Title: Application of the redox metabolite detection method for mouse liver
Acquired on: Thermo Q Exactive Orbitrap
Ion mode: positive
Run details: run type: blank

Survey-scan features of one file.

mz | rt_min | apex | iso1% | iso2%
139.018 | 11.02 | 2.5e5 | - | -
533.326 | 11.02 | 2.2e5 | - | -
498.289 | 11.02 | 6.5e4 | - | -
480.278 | 11.02 | 6.0e4 | - | -
488.358 | 11.02 | 5.7e4 | - | -
531.310 | 11.02 | 4.7e4 | - | -
415.211 | 11.02 | 4.2e4 | - | -
304.300 | 11.02 | 4.2e4 | - | -
167.082 | 11.02 | 3.9e4 | - | -
197.154 | 11.02 | 3.6e4 | - | -
240.142 | 11.02 | 3.2e4 | - | -
98.984 | 11.06 | 7.5e4 | - | -
152.071 | 11.06 | 4.3e4 | - | -
403.305 | 11.06 | 4.1e4 | - | -
526.431 | 11.06 | 3.8e4 | - | -
664.462 | 11.06 | 3.8e4 | - | -
166.098 | 11.06 | 3.5e4 | - | -
572.488 | 11.06 | 3.4e4 | - | -
130.159 | 11.09 | 5.7e5 | - | -
194.085 | 11.09 | 1.6e5 | - | -
168.069 | 11.09 | 1.6e5 | - | -
125.107 | 11.09 | 1.0e5 | - | -
136.062 | 11.09 | 5.9e4 | - | -
444.332 | 11.09 | 4.2e4 | - | -
280.121 | 11.09 | 4.2e4 | - | -
167.045 | 11.09 | 3.9e4 | - | -
372.066 | 11.09 | 3.7e4 | - | -
156.077 | 11.09 | 3.6e4 | - | -
362.211 | 11.09 | 3.4e4 | - | -
125.096 | 11.09 | 3.4e4 | - | -
570.457 | 11.09 | 3.3e4 | - | -
424.363 | 11.09 | 3.2e4 | - | -
300.201 | 11.13 | 5.4e4 | - | -
138.091 | 11.13 | 3.7e4 | - | -
327.078 | 11.17 | 4.0e4 | - | -
159.100 | 11.20 | 3.4e4 | - | -
128.954 | 11.24 | 6.9e5 | - | -
241.154 | 11.24 | 4.0e4 | - | -
185.154 | 11.24 | 4.0e4 | - | -
173.165 | 11.24 | 3.6e4 | - | -
117.960 | 11.24 | 3.3e4 | - | -
98.984 | 11.28 | 7.4e4 | - | -
493.350 | 11.28 | 5.6e4 | - | -
250.051 | 11.28 | 3.9e4 | - | -
138.091 | 11.28 | 3.7e4 | - | -
256.175 | 11.28 | 3.5e4 | - | -
87.044 | 11.28 | 3.4e4 | - | -
130.159 | 11.31 | 4.6e5 | - | -
139.050 | 11.31 | 1.7e5 | - | -
140.002 | 11.31 | 4.4e4 | - | -
154.086 | 11.31 | 3.7e4 | - | -
169.134 | 11.31 | 3.4e4 | - | -
388.254 | 11.31 | 3.4e4 | - | -
570.457 | 11.35 | 3.8e4 | - | -
557.246 | 11.38 | 4.3e4 | - | -
127.075 | 11.38 | 3.3e4 | - | -
169.086 | 11.42 | 3.7e4 | - | -
204.940 | 11.42 | 3.2e4 | - | -
135.102 | 11.46 | 7.1e5 | - | -
166.108 | 11.46 | 3.3e4 | - | -
212.165 | 11.46 | 3.2e4 | - | -
165.087 | 11.49 | 3.2e4 | - | -
515.315 | 11.53 | 3.8e4 | - | -
139.018 | 11.64 | 2.2e5 | - | -
480.278 | 11.64 | 1.0e5 | - | -
516.299 | 11.64 | 7.0e4 | - | -
204.088 | 11.64 | 3.9e4 | - | -
127.075 | 11.68 | 3.5e4 | - | -
130.159 | 11.75 | 4.4e5 | - | -
278.269 | 11.75 | 3.7e4 | - | -
218.896 | 11.75 | 3.5e4 | - | -
515.315 | 11.79 | 3.9e4 | - | -
664.462 | 11.79 | 3.9e4 | - | -
327.253 | 11.79 | 3.6e4 | - | -
545.461 | 11.79 | 3.5e4 | - | -
533.326 | 11.82 | 3.0e5 | 31 | -
462.267 | 11.82 | 7.6e4 | - | -
98.984 | 11.82 | 6.5e4 | - | -
531.310 | 11.82 | 5.8e4 | - | -
521.381 | 11.82 | 5.4e4 | - | -
538.281 | 11.82 | 3.5e4 | - | -
344.228 | 11.82 | 3.4e4 | - | -
413.266 | 11.86 | 3.6e4 | - | -
457.158 | 11.86 | 3.2e4 | - | -
218.975 | 11.86 | 3.2e4 | - | -
214.180 | 11.93 | 3.9e4 | - | -
158.118 | 11.93 | 3.4e4 | - | -
239.923 | 11.97 | 5.4e4 | - | -
204.913 | 12.00 | 6.2e4 | - | -
238.888 | 12.00 | 5.2e4 | - | -
159.065 | 12.00 | 3.7e4 | - | -
173.154 | 12.00 | 3.4e4 | - | -
260.001 | 12.04 | 4.8e4 | - | -
224.979 | 12.04 | 3.3e4 | - | -
156.077 | 12.11 | 4.0e4 | - | -
417.040 | 12.11 | 3.6e4 | - | -
140.959 | 12.11 | 3.4e4 | - | -
109.101 | 12.15 | 3.3e4 | - | -
362.211 | 12.15 | 3.2e4 | - | -
126.091 | 12.15 | 3.2e4 | - | -
98.984 | 12.19 | 7.4e4 | - | -
252.159 | 12.19 | 3.2e4 | - | -
173.165 | 12.22 | 3.2e4 | - | -
128.954 | 12.26 | 8.3e5 | - | -
130.159 | 12.26 | 4.0e5 | - | -
120.972 | 12.26 | 5.6e4 | - | -
261.121 | 12.30 | 3.4e4 | - | -
185.154 | 12.30 | 3.3e4 | - | -
139.018 | 12.33 | 2.2e5 | - | -
115.075 | 12.33 | 3.7e4 | - | -
128.071 | 12.33 | 3.5e4 | - | -
156.102 | 12.33 | 3.2e4 | - | -
664.462 | 12.33 | 3.2e4 | - | -
144.102 | 12.33 | 3.1e4 | - | -
241.154 | 12.37 | 3.7e4 | - | -
177.112 | 12.37 | 3.5e4 | - | -
533.326 | 12.44 | 4.4e5 | 25 | -
111.092 | 12.44 | 1.9e5 | - | -
116.107 | 12.44 | 1.5e5 | - | -
498.289 | 12.44 | 1.1e5 | - | -
480.278 | 12.44 | 1.1e5 | - | -
164.128 | 12.44 | 3.2e4 | - | -
169.134 | 12.48 | 3.6e4 | - | -
399.250 | 12.52 | 4.3e5 | - | -
360.362 | 12.52 | 1.4e5 | - | -
121.040 | 12.52 | 7.9e4 | - | -
304.300 | 12.52 | 5.8e4 | - | -
214.180 | 12.52 | 5.4e4 | - | -
368.425 | 12.52 | 5.2e4 | - | -
403.305 | 12.52 | 4.6e4 | - | -
212.165 | 12.52 | 3.5e4 | - | -
225.196 | 12.52 | 3.4e4 | - | -
185.154 | 12.52 | 3.3e4 | - | -
139.018 | 12.55 | 2.2e5 | - | -
300.201 | 12.55 | 4.5e4 | - | -
213.185 | 12.55 | 3.3e4 | - | -
136.062 | 12.59 | 4.2e4 | - | -
171.959 | 12.59 | 3.9e4 | - | -
136.112 | 12.59 | 3.2e4 | - | -
206.067 | 12.66 | 4.1e4 | - | -
140.959 | 12.70 | 3.6e4 | - | -
130.933 | 12.77 | 5.5e4 | - | -
112.967 | 12.81 | 3.2e4 | - | -
304.937 | 12.84 | 4.6e4 | 34 | -
139.018 | 12.92 | 2.5e5 | - | -
164.067 | 12.92 | 1.1e5 | - | -
98.984 | 12.92 | 6.5e4 | - | -
188.129 | 12.92 | 3.3e4 | - | -
213.185 | 12.95 | 3.6e4 | - | -
136.062 | 12.99 | 4.5e4 | - | -
462.267 | 12.99 | 4.2e4 | - | -
140.002 | 12.99 | 3.3e4 | - | -
157.029 | 12.99 | 3.3e4 | - | -
130.159 | 13.03 | 3.4e5 | - | -
551.218 | 13.03 | 3.8e4 | - | -
197.009 | 13.03 | 3.6e4 | - | -
127.075 | 13.10 | 4.2e4 | - | -
344.034 | 13.10 | 3.2e4 | - | -
333.334 | 13.14 | 3.9e4 | - | -
664.461 | 13.14 | 3.7e4 | - | -
488.358 | 13.14 | 3.4e4 | - | -
297.960 | 13.17 | 3.7e4 | - | -
82.014 | 13.17 | 3.5e4 | - | -
237.170 | 13.17 | 3.3e4 | - | -
157.122 | 13.17 | 3.3e4 | - | -
135.102 | 13.21 | 6.9e5 | - | -
141.051 | 13.21 | 7.5e4 | - | -
438.379 | 13.21 | 3.2e4 | - | -
164.107 | 13.25 | 3.1e4 | - | -
203.956 | 13.28 | 7.8e4 | - | -
211.952 | 13.32 | 3.5e4 | - | -
212.986 | 13.39 | 3.7e4 | - | -
374.857 | 13.39 | 3.2e4 | - | -
203.184 | 13.43 | 3.5e4 | - | -
260.912 | 13.57 | 3.9e4 | - | -
197.017 | 13.57 | 3.2e4 | - | -
139.018 | 13.61 | 2.1e5 | - | -
533.326 | 13.65 | 8.1e4 | - | -
488.358 | 13.65 | 3.2e4 | - | -
261.121 | 13.68 | 4.3e4 | - | -
122.006 | 13.68 | 4.0e4 | - | -
135.102 | 13.79 | 6.7e5 | - | -
139.018 | 13.83 | 2.1e5 | - | -
140.002 | 13.83 | 3.3e4 | - | -
139.050 | 13.87 | 9.4e4 | - | -
236.897 | 13.87 | 6.6e4 | - | -
322.295 | 13.87 | 3.2e4 | - | -
195.974 | 13.87 | 3.2e4 | - | -
171.959 | 13.90 | 4.1e4 | - | -
96.957 | 13.94 | 8.2e4 | - | -
137.984 | 13.94 | 7.1e4 | - | -
204.940 | 13.94 | 3.6e4 | - | -
98.984 | 13.98 | 7.8e4 | - | -
139.050 | 14.11 | 1.0e5 | - | -
274.994 | 14.26 | 3.7e4 | - | -
211.952 | 14.26 | 3.1e4 | - | -
533.325 | 14.31 | 9.0e4 | - | -
128.954 | 14.39 | 1.0e6 | - | -
464.373 | 14.46 | 4.5e4 | - | -
139.018 | 14.54 | 1.9e5 | - | -
